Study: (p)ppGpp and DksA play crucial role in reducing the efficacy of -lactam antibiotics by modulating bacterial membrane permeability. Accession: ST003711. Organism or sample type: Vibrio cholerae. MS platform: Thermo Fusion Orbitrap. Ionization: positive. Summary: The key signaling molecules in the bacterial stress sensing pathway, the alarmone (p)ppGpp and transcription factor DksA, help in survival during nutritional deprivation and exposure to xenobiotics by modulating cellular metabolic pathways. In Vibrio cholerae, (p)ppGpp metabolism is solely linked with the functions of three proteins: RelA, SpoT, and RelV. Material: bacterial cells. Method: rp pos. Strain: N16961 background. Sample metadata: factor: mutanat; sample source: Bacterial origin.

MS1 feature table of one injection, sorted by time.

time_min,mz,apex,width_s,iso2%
11.01,186.004,2.5e4,12,-
11.01,737.500,2.3e4,7,-
11.01,168.980,1.8e4,96,-
11.01,776.573,1.8e4,7,-
11.04,693.476,4.0e4,9,-
11.04,583.442,3.9e4,11,-
11.04,376.174,3.5e4,12,-
11.04,627.467,2.5e4,11,-
11.07,678.508,2.7e4,18,-
11.07,449.285,1.5e4,7,-
11.10,615.496,4.3e4,16,-
11.10,895.702,3.6e4,7,-
11.10,369.300,2.9e4,7,-
11.10,446.384,2.8e4,7,-
11.10,463.236,2.4e4,7,-
11.10,494.381,1.9e4,7,-
11.10,553.369,1.7e4,16,-
11.10,678.470,1.7e4,18,-
11.10,818.553,1.5e4,11,-
11.10,388.342,1.1e4,14,-
11.10,271.206,1.1e4,27,-
11.10,775.549,1.0e4,9,-
11.10,179.143,1.0e4,32,-
11.10,797.530,9.1e3,18,-
11.10,429.280,8.4e3,7,-
11.12,723.540,4.3e4,7,-
11.12,556.892,3.5e4,7,-
11.12,292.285,2.9e4,11,-
11.12,372.293,2.1e4,20,-
11.12,97.101,1.1e4,7,-
11.12,593.514,1.1e4,21,-
11.15,319.284,3.5e4,9,-
11.15,336.311,3.4e4,9,-
11.15,321.315,2.9e4,7,-
11.15,560.470,1.3e4,23,-
11.18,363.723,3.1e4,23,-
11.18,369.750,2.2e4,13,-
11.18,355.734,1.4e4,14,-
11.18,737.517,1.3e4,27,-
11.18,708.473,1.3e4,27,-
11.18,273.221,1.1e4,30,-
11.18,588.501,1.0e4,14,-
11.18,262.225,9.1e3,13,-
11.18,121.017,7.8e3,29,-
11.21,658.441,2.4e4,11,-
11.21,734.532,1.5e4,11,-
11.24,339.289,1.4e4,27,-
11.27,596.598,3.8e4,25,-
11.27,582.582,2.5e4,16,-
11.27,677.497,1.5e4,28,-
11.27,749.517,1.3e4,27,-
11.27,682.456,6.5e3,11,-
11.30,449.266,2.4e4,7,-
11.30,545.366,2.1e4,7,-
11.30,357.745,2.0e4,25,-
11.30,685.509,1.1e4,11,-
11.30,747.564,1.1e4,12,-
11.30,374.219,9.0e3,20,-
11.30,795.546,8.8e3,9,-
11.30,317.141,8.3e3,23,-
11.33,663.465,4.3e4,9,-
11.33,452.358,4.0e4,7,-
11.33,457.314,3.4e4,7,-
11.33,496.385,3.3e4,9,-
11.33,597.458,3.3e4,11,-
11.33,702.534,3.2e4,11,-
11.33,690.726,3.1e4,25,-
11.33,501.340,2.9e4,11,-
11.33,355.282,2.7e4,9,-
11.33,707.491,2.7e4,9,-
11.33,641.482,2.5e4,9,-
11.33,751.518,2.0e4,12,-
11.33,690.302,1.6e4,16,-
11.33,350.327,1.4e4,7,-
11.33,363.196,1.3e4,16,-
11.33,152.162,1.0e4,9,-
11.36,413.288,3.1e4,9,-
11.36,702.492,2.9e4,23,-
11.36,291.196,2.8e4,14,-
11.36,408.332,2.3e4,5,-
11.36,179.070,2.1e4,14,-
11.36,690.273,1.7e4,16,-
11.36,716.964,9.2e3,18,-
11.36,259.066,8.0e3,27,-
11.36,257.190,6.5e3,12,-
11.39,690.338,2.0e4,11,-
11.39,498.488,1.3e4,11,-
11.39,374.715,9.9e3,21,-
11.39,333.300,9.7e3,29,-
11.39,744.426,7.4e3,14,-
11.42,568.567,3.1e4,16,-
11.42,690.736,2.8e4,27,-
11.42,378.335,2.7e4,7,-
11.42,357.740,2.2e4,25,-
11.42,356.316,1.7e4,9,-
11.42,689.443,1.2e4,18,-
11.42,763.594,9.9e3,20,-
11.42,285.221,9.3e3,30,-
11.42,172.753,8.6e3,14,-
11.45,685.711,4.2e4,23,-
11.45,695.353,4.1e4,23,-
11.45,706.501,3.4e4,14,-
11.45,696.367,1.7e4,23,-
11.45,686.705,1.6e4,23,-
11.45,172.751,1.5e4,20,-
11.45,790.431,1.3e4,25,-
11.45,708.974,1.2e4,25,-
11.45,729.468,8.4e3,23,-
11.45,141.959,7.9e3,23,-
11.48,422.348,4.4e4,7,-
11.48,366.727,2.1e4,23,-
11.48,368.425,1.9e4,20,-
11.48,581.904,1.5e4,9,-
11.48,540.388,1.1e4,11,-
11.51,533.285,4.0e4,9,-
11.51,427.252,3.1e4,11,-
11.51,537.878,2.0e4,7,-
11.51,475.282,1.8e4,9,-
11.51,559.892,1.8e4,7,-
11.51,467.244,1.6e4,11,-
11.51,851.577,9.5e3,11,-
11.51,175.985,8.2e3,23,-
11.51,223.064,8.0e3,14,-
11.51,130.963,7.1e3,18,-
11.54,350.715,4.2e4,12,-
11.54,695.463,2.4e4,11,-
11.54,515.865,1.9e4,7,-
11.54,285.191,8.7e3,27,-
11.54,191.972,5.6e3,20,-
11.57,684.459,3.4e4,16,-
11.57,774.458,2.5e4,18,-
11.57,472.835,1.7e4,23,-
11.57,403.738,1.7e4,30,-
11.57,493.851,1.4e4,7,-
11.57,447.347,1.3e4,11,-
11.57,734.472,1.2e4,27,-
11.57,136.990,8.4e3,29,-
11.60,522.597,4.3e4,21,-
11.60,275.237,2.5e4,28,-
11.60,715.000,2.4e4,7,-
11.60,728.465,1.9e4,28,-
11.60,730.475,1.8e4,9,-
11.60,704.487,1.2e4,11,-
11.60,726.506,8.1e3,12,-
11.63,228.232,3.5e4,7,-
11.63,732.555,3.4e4,46,-
11.63,774.527,2.2e4,27,-
11.63,715.452,2.2e4,21,-
11.63,680.480,1.5e4,21,-
11.63,421.329,1.3e4,18,-
11.63,565.567,1.2e4,50,-
11.63,233.115,1.1e4,37,-
11.63,267.033,1.0e4,53,-
11.63,136.954,7.3e3,28,-
11.66,521.880,4.3e4,7,-
11.66,874.619,2.4e4,7,-
11.66,702.507,2.3e4,23,-
11.66,706.541,2.0e4,18,-
11.66,578.523,1.5e4,23,-
11.66,382.332,1.3e4,9,-
11.66,399.347,1.3e4,23,-
11.66,615.496,1.2e4,19,-
11.66,589.481,1.1e4,19,-
11.66,431.280,1.1e4,7,-
11.69,887.626,4.1e4,9,-
11.69,716.001,3.8e4,5,-
11.69,271.263,3.5e4,7,-
11.69,419.229,3.5e4,7,-
11.69,376.342,3.2e4,7,-
11.69,435.205,3.0e4,7,-
11.69,685.435,3.0e4,12,-
11.69,719.486,2.7e4,28,-
11.69,702.994,2.7e4,5,-
11.69,466.350,2.3e4,7,-
11.69,421.254,2.0e4,7,-
11.69,761.489,1.5e4,21,-
11.69,902.516,1.0e4,37,-
11.72,900.634,3.5e4,7,-
11.72,287.237,2.7e4,11,-
11.72,429.240,2.4e4,7,-
11.72,550.863,2.2e4,7,-
11.72,693.469,1.6e4,25,-
11.72,566.551,1.2e4,12,-
11.72,721.646,1.2e4,23,-
11.72,711.453,1.2e4,23,-
11.72,553.369,1.1e4,25,-
11.72,495.441,1.1e4,18,-
11.72,759.573,8.0e3,14,-
11.75,556.530,3.5e4,14,-
11.75,765.547,3.2e4,25,-
11.75,628.499,2.4e4,9,-
11.75,672.526,2.2e4,7,-
11.75,603.534,1.8e4,25,-
11.75,797.531,1.2e4,21,-
11.75,584.525,9.4e3,21,-
11.78,737.985,3.6e4,16,-
11.78,584.473,3.6e4,9,-
11.78,545.403,3.5e4,9,-
11.78,577.521,3.5e4,27,-
11.78,589.429,2.8e4,9,-
11.78,727.507,2.0e4,9,-
11.78,523.421,2.0e4,7,-
11.78,710.472,1.5e4,18,-
11.78,130.965,1.5e4,18,-
11.78,472.835,1.2e4,14,-
11.78,81.017,9.0e3,36,-
11.81,413.324,4.1e4,11,-
11.81,385.725,3.5e4,16,-
11.81,391.754,2.8e4,16,-
11.81,479.394,2.8e4,9,-
11.81,741.468,2.8e4,27,-
11.81,408.368,2.6e4,9,-
11.81,369.298,2.1e4,9,-
11.81,647.465,2.1e4,23,-
11.81,391.342,2.1e4,9,-
11.81,435.368,2.0e4,11,-
11.81,766.535,1.7e4,16,-
11.81,372.717,1.5e4,16,-
11.81,416.745,1.5e4,11,-
11.81,750.993,1.4e4,11,-
11.81,724.977,1.2e4,7,-
11.81,757.433,1.2e4,14,-
11.81,805.454,1.2e4,14,-
11.84,800.475,3.9e4,16,-
11.84,485.843,2.7e4,14,-
11.84,754.479,2.6e4,14,-
11.84,645.449,2.0e4,25,-
11.84,774.459,1.8e4,16,-
11.84,734.471,1.6e4,18,-
11.84,728.463,1.1e4,12,-
11.84,824.441,9.8e3,14,-
11.84,358.731,9.7e3,12,-
11.84,669.447,8.9e3,14,-
11.84,401.167,8.3e3,14,-
11.84,371.163,7.1e3,14,-
11.87,378.747,4.0e4,16,-
11.87,790.447,2.7e4,12,-
11.87,134.959,1.8e4,117,-
11.87,749.533,1.6e4,27,-
11.87,419.715,1.5e4,14,-
11.87,351.723,1.4e4,21,-
11.87,103.007,1.2e4,18,-
11.87,678.470,1.2e4,11,-
11.87,791.481,1.0e4,14,-
11.87,422.204,9.1e3,12,-
11.87,764.430,8.6e3,14,-
11.87,816.447,8.5e3,9,-
11.87,365.105,6.9e3,23,-
11.89,760.486,3.9e4,16,-
11.89,168.980,2.0e4,83,-
11.89,765.465,1.9e4,18,-
11.89,817.466,1.5e4,12,-
11.89,784.498,1.2e4,11,-
11.89,206.102,1.1e4,51,-
11.89,382.301,1.0e4,23,-
11.89,257.136,9.3e3,55,-
11.89,335.165,8.8e3,20,-
11.89,429.198,7.3e3,9,-
11.89,163.988,6.3e3,30,-
11.92,134.035,3.4e4,48,-
11.92,180.984,1.9e4,23,-
11.92,415.183,1.0e4,14,-
11.92,195.000,1.0e4,28,-
11.92,357.147,9.8e3,12,-
11.92,313.199,8.1e3,50,-
11.92,202.033,7.1e3,14,-
11.95,125.986,3.2e4,41,-
11.95,255.059,3.2e4,36,-
11.95,70.981,2.7e4,37,-
11.95,393.297,2.3e4,25,-
11.95,103.007,1.8e4,25,-
11.95,234.097,1.7e4,101,-
11.95,143.997,1.4e4,37,-
11.95,71.952,1.4e4,30,-
11.95,199.094,1.2e4,43,-
11.95,524.371,1.1e4,20,-
11.95,317.127,1.0e4,30,-
11.95,371.174,8.5e3,21,-
11.95,154.965,8.2e3,34,-
11.95,175.036,8.2e3,43,-
11.95,136.954,7.7e3,46,-
11.95,214.113,7.3e3,14,-
11.95,306.243,5.8e3,82,-
11.95,164.105,5.4e3,11,-
11.98,103.978,4.2e4,36,-
11.98,162.974,3.8e4,32,-
11.98,129.030,3.1e4,176,-
11.98,161.094,2.5e4,78,-
11.98,177.007,2.1e4,34,-
11.98,152.969,2.0e4,76,-
11.98,136.004,1.5e4,37,-
11.98,120.020,1.4e4,69,-
11.98,167.023,1.4e4,41,-
11.98,158.013,1.4e4,32,-
11.98,277.096,1.3e4,32,-
11.98,181.002,1.1e4,41,-
11.98,197.018,9.5e3,18,-
11.98,166.002,9.0e3,20,-
11.98,173.079,6.3e3,60,-
12.01,144.948,2.6e4,36,-
12.01,359.211,2.6e4,34,-
12.01,437.194,2.1e4,16,-
12.01,121.017,1.6e4,27,-
12.01,167.107,1.2e4,21,-
12.01,246.944,1.1e4,20,-
12.01,141.091,1.0e4,12,-
12.01,302.305,9.1e3,18,-
12.01,183.099,8.9e3,41,-
12.01,175.985,8.4e3,41,-
12.01,325.135,7.3e3,16,-
12.01,236.915,7.3e3,25,-
12.01,185.080,7.0e3,28,-
12.01,319.142,6.7e3,25,-
12.01,165.089,6.3e3,67,-
12.04,148.976,4.2e4,28,-
12.04,88.991,3.1e4,34,-
12.04,160.960,1.7e4,36,-
12.04,162.959,1.4e4,34,-
12.04,301.133,1.3e4,36,-
12.04,219.054,1.1e4,27,-
12.04,482.324,9.4e3,12,-
12.04,256.079,9.1e3,34,-
12.04,330.337,8.6e3,18,-
12.04,255.136,7.4e3,60,-
12.04,443.268,7.4e3,12,-
12.04,175.028,6.5e3,30,-
12.04,144.102,6.2e3,35,-
12.07,441.298,4.1e4,73,-
12.07,172.979,3.9e4,34,-
12.07,142.949,3.8e4,36,-
12.07,135.032,3.7e4,53,-
12.07,120.979,3.0e4,39,-
12.07,157.084,2.9e4,80,-
12.07,158.963,2.8e4,34,-
12.07,174.976,2.4e4,36,-
12.07,285.191,2.2e4,55,-
12.07,144.981,1.9e4,30,-
12.07,398.242,1.8e4,16,-
12.07,153.007,1.7e4,34,-
12.07,240.165,1.7e4,82,-
12.07,176.974,1.6e4,34,-
12.07,345.195,1.6e4,43,-
12.07,80.948,1.5e4,28,-
12.07,105.040,1.3e4,51,-
12.07,138.989,1.3e4,36,-
12.07,88.953,1.3e4,30,-
12.07,153.005,1.2e4,34,-
12.07,121.989,1.2e4,20,-
12.07,131.961,1.1e4,39,-
12.07,193.120,9.9e3,64,-
12.07,217.038,9.3e3,41,-
12.07,131.002,9.2e3,20,-
12.07,118.990,8.5e3,36,-
12.07,197.115,8.4e3,43,-
12.07,212.053,6.5e3,21,-
12.07,207.159,6.4e3,112,-
12.07,151.016,6.0e3,18,-
12.07,107.002,5.8e3,20,-
12.07,198.037,5.7e3,18,-
12.07,452.277,5.5e3,12,-
12.10,184.058,4.1e4,39,-
12.10,123.003,2.8e4,39,-
12.10,151.045,1.9e4,48,-
12.10,113.019,1.7e4,44,-
12.10,376.260,1.5e4,48,-
12.10,136.000,1.3e4,32,-
12.10,107.967,1.1e4,51,-
12.10,271.033,8.2e3,27,-
12.10,102.009,7.9e3,37,-
12.10,163.028,7.8e3,20,-
12.10,179.104,5.4e3,84,-
12.10,237.146,5.2e3,14,-
12.13,140.032,1.3e4,51,-
12.13,217.107,9.6e3,34,-
12.13,224.966,7.4e3,20,-
12.16,442.301,1.3e4,60,-
12.16,219.028,1.3e4,20,-
12.16,415.212,8.7e3,18,-
12.16,149.096,6.1e3,23,-
12.16,117.102,5.7e3,16,-
12.16,315.157,5.2e3,21,-
12.19,299.198,1.6e4,41,-
12.19,163.039,1.1e4,67,-
12.19,325.178,9.4e3,50,-
12.19,241.205,8.5e3,28,-
12.19,252.961,6.4e3,21,-
12.19,151.987,4.4e3,12,-
12.22,313.214,2.3e4,41,-
12.22,432.238,1.3e4,28,-
12.22,239.089,6.1e3,41,-
12.22,200.032,4.9e3,14,-
12.22,207.136,4.6e3,32,-
12.25,148.976,3.9e4,46,-
12.25,192.008,6.7e3,59,-
12.25,187.001,6.3e3,16,-
12.25,81.053,6.1e3,105,-
12.25,457.272,5.7e3,25,-
12.28,255.172,2.3e4,60,-
12.28,167.107,1.4e4,16,-
12.28,159.982,1.2e4,50,-
